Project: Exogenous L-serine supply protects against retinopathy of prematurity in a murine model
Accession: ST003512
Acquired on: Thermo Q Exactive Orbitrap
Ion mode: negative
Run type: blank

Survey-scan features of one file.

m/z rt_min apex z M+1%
88.4878 29.00 5.8e3 - -
94.9628 29.11 3.4e4 - -
149.0454 29.11 1.1e4 - -
118.9925 29.11 6.7e3 - -
161.0453 29.11 5.5e3 - -
204.0877 29.11 5.4e3 - -
121.0197 29.11 5.1e3 - -
120.0189 29.14 2.9e4 - -
173.0817 29.14 5.9e3 - -
353.9503 29.16 5.4e3 - -
134.0408 29.16 5.2e3 - -
216.9204 29.18 1.6e4 - -
100.0390 29.21 5.4e3 - -
139.9975 29.23 5.4e3 - -
161.0453 29.25 6.0e3 - -
149.0454 29.28 1.1e4 - -
112.0390 29.28 5.8e3 - -
78.3836 29.30 7.0e3 - -
84.7056 29.30 6.9e3 - -
172.9155 29.32 2.9e4 - -
161.0456 29.32 1.0e4 - -
88.4877 29.32 5.7e3 - -
76.9567 29.34 9.6e3 - -
221.9438 29.39 5.8e3 - -
149.0455 29.48 1.2e4 - -
175.0611 29.48 1.2e4 - -
173.0817 29.50 5.8e3 - -
136.9350 29.60 2.0e4 - -
76.9812 29.69 9.0e3 - -
94.9963 29.71 3.4e4 - -
161.0454 29.73 8.3e3 - -
84.7069 29.78 6.6e3 - -
74.9895 29.82 5.2e3 - -
